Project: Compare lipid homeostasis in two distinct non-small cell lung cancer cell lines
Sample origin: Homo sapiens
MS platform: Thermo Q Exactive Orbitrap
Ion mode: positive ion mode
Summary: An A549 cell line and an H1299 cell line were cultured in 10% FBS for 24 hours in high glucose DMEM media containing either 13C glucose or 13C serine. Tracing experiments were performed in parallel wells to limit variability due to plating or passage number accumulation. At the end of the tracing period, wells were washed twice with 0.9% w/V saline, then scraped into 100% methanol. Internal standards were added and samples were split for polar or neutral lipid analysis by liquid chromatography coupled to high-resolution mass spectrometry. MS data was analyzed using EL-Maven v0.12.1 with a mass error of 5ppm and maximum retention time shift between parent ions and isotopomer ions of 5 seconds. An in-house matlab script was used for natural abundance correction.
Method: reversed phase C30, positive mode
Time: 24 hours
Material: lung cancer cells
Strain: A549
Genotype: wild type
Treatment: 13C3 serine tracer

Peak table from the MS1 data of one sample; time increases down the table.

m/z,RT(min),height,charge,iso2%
574.317,1.88,3.8e5,-,-
703.509,1.88,3.8e5,2,-
558.422,1.88,3.6e5,-,-
410.221,1.88,3.5e5,-,-
427.247,1.88,3.4e5,-,-
255.243,1.88,3.3e5,-,-
806.584,1.88,3.2e5,-,-
398.290,1.88,3.2e5,-,-
514.359,1.88,3.1e5,-,-
340.269,1.88,3.1e5,-,-
811.705,1.88,3.1e5,-,-
774.709,1.88,3.1e5,-,-
456.353,1.88,3.0e5,-,-
601.441,1.88,3.0e5,2,-
850.610,1.88,2.9e5,-,-
761.551,1.88,2.9e5,2,-
755.046,1.88,2.9e5,-,-
426.307,1.88,2.7e5,-,-
512.302,1.88,2.7e5,-,-
732.529,1.88,2.6e5,2,-
783.565,1.88,2.5e5,2,-
630.464,1.88,2.4e5,-,-
484.348,1.88,2.2e5,-,-
368.264,1.88,2.2e5,-,-
250.178,1.88,2.2e5,-,-
372.275,1.88,2.2e5,-,-
506.349,1.88,2.2e5,-,-
514.377,1.88,2.2e5,2,-
659.483,1.88,2.1e5,-,-
383.204,1.88,2.1e5,-,-
744.663,1.88,2.0e5,1,-
448.233,1.88,2.0e5,-,-
521.385,1.88,2.0e5,-,-
268.227,1.88,2.0e5,-,-
271.227,1.88,2.0e5,-,-
225.146,1.88,2.0e5,-,-
227.201,1.88,2.0e5,-,-
261.110,1.88,1.8e5,-,-
550.408,1.88,1.8e5,-,-
298.274,1.93,3.8e5,-,-
239.248,1.95,4.5e5,1,-
273.254,1.95,3.8e5,-,-
259.238,1.95,2.0e5,-,-
455.279,1.96,8.1e5,1,34
723.602,1.96,4.4e5,1,16
389.178,1.96,4.3e5,1,-
412.327,1.96,2.2e5,-,-
337.105,2.00,7.6e5,1,-
374.196,2.04,4.3e5,-,-
362.187,2.04,2.7e5,-,-
382.316,2.04,1.8e5,-,-
317.280,2.04,5.8e5,1,-
332.149,2.04,4.0e5,-,-
319.295,2.04,2.5e5,-,-
305.303,2.08,6.3e5,-,-
550.270,2.08,3.1e5,1,-
283.188,2.08,2.9e5,-,-
432.252,2.08,2.0e5,1,-
536.254,2.08,1.9e5,-,-
730.683,2.08,5.3e5,1,-
283.098,2.10,3.0e5,-,-
341.230,2.14,2.5e5,-,-
322.238,2.14,2.1e5,-,-
230.248,2.19,8.0e5,1,-
297.204,2.19,7.1e5,1,-
448.291,2.19,6.9e5,1,-
374.196,2.19,5.9e5,1,-
242.212,2.19,5.1e5,1,-
664.463,2.19,2.2e5,1,-
382.296,2.19,2.0e5,-,-
506.348,2.19,1.9e5,-,-
445.314,2.19,1.8e5,1,-
747.535,2.20,1.9e5,2,-
696.501,2.20,1.8e5,2,-
385.256,2.24,3.3e5,-,-
355.245,2.24,2.8e5,1,-
620.438,2.24,2.1e5,-,-
475.324,2.32,7.8e5,1,-
338.267,2.32,6.1e5,1,-
399.251,2.32,5.4e5,1,-
227.212,2.32,3.7e5,-,-
343.154,2.32,3.6e5,1,-
347.327,2.32,3.5e5,1,-
399.272,2.32,3.3e5,-,-
459.329,2.32,2.7e5,1,-
402.228,2.32,2.2e5,-,-
576.411,2.32,2.2e5,-,-
213.196,2.32,2.1e5,1,-
301.285,2.32,2.0e5,1,-
532.385,2.39,1.8e5,-,-
267.172,2.41,9.1e5,-,-
295.227,2.41,2.0e5,-,-
325.198,2.45,1.8e5,-,-
413.287,2.48,2.2e5,-,-
283.098,2.51,1.8e5,-,-
297.242,2.51,1.8e5,-,-
489.340,2.53,5.9e5,1,4
443.298,2.53,4.2e5,1,-
324.217,2.53,4.0e5,1,-
279.159,2.53,3.2e5,1,-
418.353,2.53,2.5e5,1,-
420.369,2.53,2.0e5,1,-
473.345,2.53,1.8e5,1,-
352.282,2.63,5.5e5,-,-
227.212,2.63,3.4e5,1,-
283.098,2.70,2.9e5,1,47
271.246,2.87,6.0e5,1,-
211.169,2.87,1.8e5,-,-
503.356,2.87,1.8e5,-,-
258.279,2.92,1.8e5,1,-
283.098,2.98,3.2e5,-,-
283.098,3.21,2.9e5,-,-
289.323,3.37,4.3e5,-,-
307.334,3.41,5.6e5,-,-
283.098,3.48,2.4e5,-,-
283.098,3.65,2.4e5,-,-
283.098,3.87,4.4e5,1,44
283.098,4.33,2.9e5,-,-
283.098,4.39,2.1e5,-,-
496.340,4.42,2.0e5,-,-
283.098,4.45,2.9e5,1,-
668.349,4.51,5.2e5,-,-
387.229,4.51,1.8e5,1,-
637.306,4.52,8.7e5,1,8
696.380,4.54,2.1e5,-,-
654.333,4.54,9.3e5,1,8
669.352,4.60,2.0e5,-,-
360.363,4.70,3.7e5,-,-
448.364,4.93,2.6e5,-,-
285.096,5.54,2.2e5,-,-
346.295,5.60,6.5e5,-,-
259.190,5.60,3.2e5,-,-
374.326,5.61,1.8e5,-,-
285.096,5.65,2.3e5,-,-
283.098,6.02,4.9e5,1,-
285.096,6.06,1.9e5,-,-
285.096,6.40,1.8e5,-,-
283.098,6.88,4.3e5,1,45
283.098,7.17,6.3e5,1,44
283.098,7.24,2.4e5,-,-
283.098,7.36,4.3e5,1,45
283.098,7.55,2.8e5,1,42
283.098,7.60,2.2e5,-,-
283.098,7.80,2.8e5,-,-
283.098,7.89,2.1e5,-,-
283.098,8.02,2.9e5,-,-
283.098,8.12,2.9e5,1,48
283.098,8.15,2.3e5,-,-
283.098,8.35,4.0e5,1,42
283.098,8.44,3.2e5,1,41
283.098,8.50,4.6e5,1,45
283.098,8.59,2.1e5,-,-
283.098,8.72,2.2e5,-,-
283.098,8.90,2.9e5,1,40
283.098,9.00,2.1e5,1,47
519.371,9.05,2.2e5,1,6
506.348,9.05,1.9e5,-,-
283.098,9.12,1.9e5,-,-
540.333,9.17,3.9e5,1,7
574.317,9.17,1.8e5,-,-
718.618,9.17,2.6e5,1,-
283.098,9.19,2.3e5,-,-
717.615,9.26,5.7e5,-,-
762.672,9.26,5.2e5,1,-
431.384,9.26,4.5e5,1,5
283.098,9.38,5.0e5,1,43
285.096,9.66,1.9e5,-,-
283.098,10.00,4.9e5,-,-
283.098,10.10,6.8e5,1,42
311.129,10.10,2.0e5,-,-
283.098,10.23,5.7e5,-,-
285.096,10.23,2.6e5,1,-
283.098,10.32,5.0e5,-,-
285.096,10.32,2.1e5,-,-
431.385,10.34,3.5e5,1,4
283.098,10.78,9.5e5,1,42
311.129,10.78,2.4e5,1,42
273.114,10.78,2.1e5,1,41
408.311,10.93,3.0e5,-,-
283.098,11.00,6.5e5,1,44
311.129,11.00,1.9e5,1,44
283.098,11.31,6.3e5,1,43
540.332,11.34,6.1e5,1,-
506.348,11.34,2.9e5,-,-
811.704,11.36,6.6e5,1,16
283.098,11.39,4.5e5,-,-
283.098,11.46,4.2e5,-,-
285.096,11.46,1.9e5,-,-
732.662,11.55,7.9e5,-,-
760.694,11.55,3.1e5,-,-
723.602,11.56,3.6e5,1,15
745.661,11.56,2.7e5,-,-
744.662,11.56,2.3e5,-,-
739.572,11.66,2.0e5,1,-
811.704,11.70,5.4e5,1,18
760.694,11.70,3.9e5,-,-
791.735,11.70,3.0e5,1,-
699.604,11.70,2.7e5,1,-
408.311,11.70,2.4e5,-,-
464.374,11.70,2.1e5,-,-
